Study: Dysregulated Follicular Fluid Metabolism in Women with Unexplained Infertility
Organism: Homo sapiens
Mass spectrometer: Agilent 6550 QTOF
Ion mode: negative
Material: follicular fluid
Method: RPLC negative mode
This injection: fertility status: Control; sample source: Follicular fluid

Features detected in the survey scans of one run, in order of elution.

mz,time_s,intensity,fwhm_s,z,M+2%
217.844,201,1.3e3,263,-,-
262.777,201,1.1e3,144,-,-
170.878,201,7.4e2,18,-,-
348.984,201,7.0e2,6,-,-
316.978,201,5.9e2,11,-,-
316.998,201,5.2e2,14,-,-
202.825,201,4.9e2,32,-,-
311.006,201,4.5e2,11,-,-
384.993,201,3.7e2,9,-,-
350.076,201,3.3e2,14,-,-
174.919,202,1.4e3,68,-,-
187.053,202,9.9e2,50,-,-
220.921,202,9.6e2,94,-,-
170.828,202,7.8e2,24,-,-
324.982,202,5.3e2,26,-,-
341.000,202,4.2e2,11,-,-
176.893,202,3.9e2,8,-,-
432.004,202,3.9e2,11,-,-
181.892,202,3.6e2,11,-,-
128.990,202,3.3e2,15,-,-
278.932,202,3.0e2,13,-,-
178.989,203,7.4e2,15,-,-
102.953,203,4.9e2,50,-,-
410.960,203,4.3e2,11,-,-
290.999,203,4.2e2,12,-,-
432.994,203,3.9e2,8,-,-
250.990,203,3.7e2,16,-,-
317.823,203,2.8e2,12,-,-
143.064,205,2.3e3,53,-,-
162.994,205,8.0e2,40,-,-
270.904,205,7.3e2,49,-,-
346.883,205,7.0e2,120,-,-
188.053,205,6.3e2,10,-,-
208.839,205,6.0e2,91,-,-
258.991,205,5.4e2,10,-,-
242.074,205,5.4e2,23,-,-
258.761,205,4.1e2,14,-,-
253.820,208,8.8e2,91,-,-
152.974,208,5.2e2,34,-,-
209.826,208,4.7e2,17,-,-
212.852,208,4.0e2,13,-,-
264.982,210,7.7e2,43,-,-
213.017,210,6.5e2,35,-,-
236.894,210,5.2e2,24,-,-
250.897,210,5.1e2,31,-,-
410.999,210,5.0e2,34,-,-
112.037,210,4.6e2,22,-,-
204.821,210,4.5e2,20,-,-
226.989,210,3.9e2,22,-,-
130.885,211,3.0e3,370,-,-
215.027,211,9.9e2,39,-,-
159.848,211,7.1e2,26,-,-
264.775,211,6.8e2,16,-,-
282.975,211,5.4e2,13,-,-
201.095,211,4.5e2,9,-,-
312.986,211,4.3e2,13,-,-
154.956,212,9.6e2,13,-,-
175.835,212,6.8e2,48,-,-
447.996,212,5.5e2,14,-,-
268.980,212,5.0e2,11,-,-
163.837,213,1.3e3,15,-,-
222.836,213,9.6e2,36,-,-
208.930,213,9.0e2,113,-,-
234.854,213,4.6e2,15,-,-
142.988,213,4.6e2,20,-,-
279.848,213,4.3e2,31,-,-
128.888,214,3.1e3,373,-,-
392.994,214,3.6e2,22,-,-
281.098,215,7.4e2,11,-,-
208.899,215,5.5e2,32,-,-
330.913,218,1.5e3,121,1,-
174.916,218,9.9e2,23,-,-
280.980,218,7.2e2,40,-,-
224.990,218,6.4e2,36,-,-
283.098,218,6.2e2,12,-,-
354.985,218,6.2e2,9,-,-
145.058,218,3.6e2,9,-,-
179.067,218,3.2e2,11,-,-
198.802,220,3.5e3,416,-,-
353.036,220,1.8e3,12,-,-
170.831,220,8.0e2,15,-,-
171.015,220,5.4e2,62,-,-
207.001,220,5.0e2,19,-,-
178.835,221,8.8e2,59,-,-
159.855,221,8.2e2,61,-,-
230.951,221,7.4e2,51,-,-
406.894,221,6.6e2,62,-,-
229.003,221,5.1e2,20,-,-
336.983,221,5.0e2,13,-,-
266.772,221,4.9e2,8,-,-
202.821,221,3.3e2,13,-,-
137.018,221,3.0e2,12,-,-
483.005,221,2.7e2,19,-,-
186.050,222,4.8e3,54,-,-
204.984,222,1.0e3,66,-,-
141.867,222,8.1e2,17,-,-
266.797,222,7.3e2,19,-,-
312.982,222,5.8e2,10,-,-
120.935,222,3.9e2,23,-,-
256.765,222,3.9e2,15,-,-
412.956,222,3.5e2,18,-,-
167.830,222,2.8e2,11,-,-
232.919,223,8.8e2,19,-,-
150.857,223,8.5e2,84,-,-
170.983,223,7.7e2,9,-,-
243.026,223,6.1e2,17,-,-
348.985,223,5.9e2,13,-,-
198.994,223,5.8e2,18,-,-
194.900,223,5.4e2,25,-,-
254.934,223,5.1e2,51,-,-
326.981,223,4.6e2,13,-,-
334.996,223,4.3e2,19,-,-
181.892,223,4.1e2,24,-,-
414.983,223,3.8e2,16,-,-
111.006,223,3.2e2,9,-,-
298.991,224,6.7e2,11,-,-
132.918,224,4.4e2,11,-,-
229.050,224,4.2e2,10,-,-
306.991,224,4.2e2,22,-,-
423.000,224,4.1e2,18,-,-
249.014,224,3.4e2,15,-,-
372.928,224,3.3e2,12,-,-
281.100,228,5.9e2,24,-,-
172.922,231,9.8e2,52,-,-
112.901,231,5.2e2,25,-,-
338.999,231,4.9e2,19,-,-
210.945,231,4.9e2,21,-,-
208.999,231,4.1e2,13,-,-
366.996,231,4.0e2,16,-,-
175.832,231,3.9e2,17,-,-
281.242,231,3.9e2,24,-,-
234.856,231,3.5e2,13,-,-
222.839,232,9.9e2,20,-,-
296.903,232,5.9e2,26,-,-
102.952,232,5.6e2,44,-,-
313.003,232,4.3e2,10,-,-
315.826,232,4.1e2,33,-,-
132.882,233,1.5e3,151,-,-
170.828,233,7.7e2,14,-,-
168.945,233,7.2e2,36,-,-
202.798,233,5.6e2,30,-,-
194.983,233,5.4e2,22,-,-
182.983,233,4.8e2,40,-,-
260.811,233,4.3e2,19,-,-
180.836,233,3.9e2,21,-,-
132.915,233,3.8e2,8,-,-
422.987,233,3.3e2,15,-,-
154.944,234,1.0e3,19,-,-
201.099,234,6.9e2,40,-,-
186.993,234,5.7e2,45,-,-
312.983,234,5.0e2,4,-,-
370.986,234,4.8e2,20,-,-
129.051,234,4.6e2,10,-,-
253.099,234,4.4e2,9,-,-
273.821,234,4.0e2,17,-,-
242.075,235,5.4e2,19,-,-
218.984,235,5.2e2,15,-,-
267.841,235,3.5e2,14,-,-
168.831,236,1.1e3,43,-,-
192.982,236,1.1e3,11,-,-
270.792,236,8.3e2,114,-,-
182.950,236,7.8e2,75,-,-
266.793,236,7.0e2,21,-,-
209.828,236,6.6e2,41,-,-
312.877,236,5.8e2,9,-,-
252.938,236,4.5e2,25,-,-
301.816,236,3.5e2,18,-,-
258.915,237,1.2e3,61,-,-
174.919,237,9.7e2,57,-,-
260.779,237,7.3e2,41,-,-
390.991,237,6.5e2,12,-,-
368.994,237,4.9e2,11,-,-
252.984,237,4.3e2,16,-,-
202.913,237,4.1e2,9,-,-
202.823,237,3.7e2,18,-,-
140.948,237,3.5e2,21,-,-
303.043,240,1.5e3,144,-,-
216.984,240,1.0e3,26,-,-
354.993,240,8.8e2,24,-,-
165.831,240,5.0e2,23,-,-
251.087,240,3.6e2,17,-,-
137.020,240,3.0e2,9,-,-
421.000,240,3.0e2,10,-,-
166.829,243,2.3e3,360,-,-
198.949,243,2.0e3,74,-,-
350.983,243,7.1e2,12,-,-
261.805,243,6.5e2,41,-,-
202.989,243,6.4e2,71,-,-
326.979,243,6.0e2,12,-,-
350.037,243,5.5e2,16,-,-
428.991,243,5.1e2,6,-,-
284.061,243,5.0e2,34,-,-
395.000,243,4.7e2,12,-,-
364.982,243,4.6e2,10,-,-
111.005,243,3.8e2,23,-,-
212.884,243,3.5e2,12,-,-
314.910,244,8.2e2,46,-,-
136.862,244,8.0e2,17,-,-
250.989,244,7.4e2,22,-,-
142.945,244,7.2e2,26,-,-
264.772,244,5.8e2,11,-,-
114.931,244,5.7e2,36,-,-
194.901,244,5.6e2,17,-,-
226.988,244,5.2e2,21,-,-
144.988,244,5.1e2,19,-,-
342.975,244,4.6e2,13,-,-
356.915,244,4.3e2,16,-,-
362.038,244,3.9e2,23,-,-
164.991,244,3.9e2,12,-,-
200.799,245,1.8e3,408,-,-
166.919,245,1.1e3,175,-,-
244.978,245,6.8e2,9,-,-
168.987,245,6.2e2,21,-,-
221.112,245,5.9e2,19,-,-
328.985,245,5.5e2,11,-,-
171.014,245,4.7e2,23,-,-
178.988,246,9.6e2,13,-,-
117.924,246,9.3e2,74,-,-
215.027,246,9.2e2,33,-,-
296.995,246,8.8e2,4,-,-
213.018,246,8.0e2,37,-,-
372.997,246,7.9e2,21,-,-
143.863,246,7.9e2,25,-,-
179.067,246,7.3e2,18,-,-
165.836,246,6.3e2,12,-,-
181.835,246,5.4e2,6,-,-
261.808,246,5.2e2,12,-,-
223.834,247,2.6e3,158,-,-
384.038,247,1.2e3,105,-,-
222.836,247,9.7e2,14,-,-
270.979,247,8.5e2,16,-,-
258.997,247,7.7e2,8,-,-
170.827,247,7.6e2,12,-,-
306.989,247,7.6e2,13,-,-
171.098,247,5.3e2,12,-,-
378.977,247,5.1e2,20,-,-
336.060,247,3.3e2,18,-,-
185.113,249,3.7e3,16,-,-
246.995,249,8.1e2,18,-,-
433.002,249,7.9e2,12,-,-
261.065,249,6.5e2,8,-,-
218.922,249,6.2e2,12,-,-
405.007,249,6.1e2,18,-,-
140.992,249,5.5e2,32,-,-
192.924,249,4.8e2,11,-,-
416.989,249,4.7e2,12,-,-
408.989,249,4.2e2,12,-,-
374.980,252,8.1e2,9,-,-
210.997,252,6.6e2,15,-,-
152.975,252,6.6e2,14,-,-
322.993,252,6.3e2,13,-,-
290.999,252,6.1e2,35,-,-
229.048,252,5.4e2,14,-,-
344.987,252,4.2e2,14,-,-
198.999,252,4.1e2,17,-,-
210.927,252,3.6e2,13,-,-
256.763,252,3.5e2,18,-,-
256.231,252,3.2e2,12,-,-
254.979,254,1.2e3,26,-,-
370.988,254,8.4e2,24,-,-
240.986,254,7.6e2,16,-,-
326.986,254,7.4e2,14,-,-
192.881,254,5.3e2,18,-,-
253.101,254,5.3e2,13,-,-
238.990,254,5.0e2,15,-,-
368.045,254,4.8e2,58,-,-
400.187,254,4.8e2,21,-,-
271.017,254,3.7e2,19,-,-
257.918,254,3.6e2,26,-,-
212.835,254,3.4e2,9,-,-
129.051,254,3.4e2,22,-,-
176.832,255,2.0e3,175,-,-
175.836,255,8.6e2,26,-,-
173.112,255,4.4e2,16,-,-
438.988,255,3.8e2,16,-,-
172.836,256,4.4e3,243,1,104
156.891,256,3.4e3,396,-,-
193.082,256,1.2e3,102,-,-
232.922,256,8.3e2,34,-,-
132.918,256,5.5e2,36,-,-
112.903,256,3.4e2,22,-,-
376.080,257,1.2e3,17,-,-
316.872,257,7.8e2,69,-,-
182.982,257,6.1e2,29,-,-
450.993,257,5.0e2,21,-,-
208.898,257,4.2e2,11,-,-
243.072,257,3.8e2,15,-,-
267.987,257,3.4e2,21,-,-
374.081,258,2.5e3,21,-,-
463.993,258,1.7e3,51,-,-
294.990,258,1.0e3,12,-,-
207.097,258,8.7e2,53,-,-
224.990,258,7.8e2,63,-,-
274.985,258,7.4e2,15,-,-
264.775,258,7.3e2,52,-,-
202.798,258,7.2e2,13,-,-
194.984,258,7.1e2,34,-,-
170.941,258,6.5e2,35,-,-
168.941,258,6.5e2,24,-,-
371.045,258,6.3e2,18,-,-
481.004,258,5.3e2,30,-,-
188.995,258,5.1e2,27,-,-
212.853,258,4.9e2,14,-,-
196.870,258,4.3e2,9,-,-
385.113,258,4.2e2,14,-,-
174.995,258,3.4e2,11,-,-
447.999,261,1.5e3,47,1,-
255.226,261,1.3e3,92,-,-
318.985,261,1.3e3,12,-,-
170.830,261,1.1e3,18,-,-
300.985,261,9.3e2,50,-,-
213.118,261,8.5e2,19,-,-
388.983,261,7.9e2,8,-,-
396.984,261,7.4e2,21,-,-
209.087,261,7.0e2,29,-,-
198.992,261,6.6e2,11,-,-
387.016,261,6.4e2,24,-,-
434.005,261,5.6e2,12,-,-
168.984,261,4.9e2,15,-,-
269.129,261,4.8e2,12,-,-
267.051,261,4.6e2,9,-,-
426.022,261,4.3e2,17,-,-
415.001,261,4.2e2,19,-,-
319.025,264,1.6e3,42,-,-
228.986,264,1.2e3,14,-,-
264.982,264,1.1e3,22,-,-
358.989,264,1.0e3,35,-,-
236.989,264,8.7e2,27,-,-
330.983,264,8.4e2,11,-,-
278.986,264,8.3e2,17,-,-
234.924,264,8.2e2,31,-,-
429.003,264,7.4e2,21,-,-
261.130,264,7.2e2,21,-,-
221.110,264,6.9e2,12,-,-
418.985,264,6.1e2,24,-,-
201.061,264,5.9e2,28,-,-
289.003,264,5.5e2,19,-,-
242.981,266,1.9e3,92,-,-
280.980,266,1.4e3,55,-,-
230.982,266,1.3e3,41,-,-
261.067,266,1.2e3,33,-,-
356.990,266,1.2e3,38,-,-
179.066,266,1.2e3,36,-,-
191.102,266,1.1e3,27,-,-
316.986,266,1.1e3,12,-,-
338.991,266,1.0e3,36,-,-
158.888,266,9.0e2,144,-,-
251.086,266,8.8e2,21,-,-
151.109,266,8.4e2,24,-,-
437.000,266,7.5e2,30,-,-
396.991,266,7.1e2,14,-,-
194.901,266,6.7e2,34,-,-
164.991,266,6.4e2,16,-,-
375.088,266,5.9e2,10,-,-
464.999,266,5.9e2,12,-,-
264.985,267,1.5e3,59,-,-
286.985,267,1.4e3,48,-,-
307.936,267,1.1e3,39,-,-
378.993,267,9.7e2,29,-,-
262.993,267,8.8e2,16,-,-
328.990,267,7.9e2,36,-,-
217.079,267,7.6e2,35,-,-
210.993,267,6.1e2,40,-,-
116.047,267,5.8e2,45,-,-
233.855,267,3.7e2,21,-,-
143.103,270,2.3e3,21,-,-
304.975,270,1.2e3,12,-,-
312.997,270,1.1e3,36,-,-
336.990,270,1.0e3,20,-,-
360.988,270,9.3e2,21,-,-
279.117,270,9.1e2,16,-,-
276.985,270,9.0e2,44,-,-
156.948,270,8.1e2,13,-,-
388.991,270,6.9e2,20,-,-
306.945,270,6.4e2,21,-,-
329.059,270,5.3e2,27,-,-
257.021,270,4.2e2,14,-,-
452.987,270,3.9e2,13,-,-
303.941,271,3.6e3,38,-,-
295.035,271,2.2e3,9,-,-
178.019,271,8.2e2,27,-,-
392.988,271,7.7e2,10,-,-
382.989,271,7.2e2,20,-,-
406.987,271,5.7e2,36,-,-
144.041,271,5.5e2,19,-,-
234.992,271,5.2e2,18,-,-
273.061,271,5.0e2,9,-,-
444.991,271,5.0e2,18,-,-
252.937,271,4.8e2,28,-,-
464.989,271,4.7e2,12,-,-
191.010,271,4.5e2,22,-,-
151.871,271,2.8e2,18,-,-
176.021,274,2.4e3,25,-,-
422.999,274,9.7e2,24,-,-
221.113,274,9.1e2,72,-,-
405.000,274,8.6e2,33,-,-
392.983,274,6.4e2,21,-,-
269.048,274,6.4e2,23,-,-
206.983,274,6.2e2,24,-,-
558.090,274,5.9e2,27,-,-
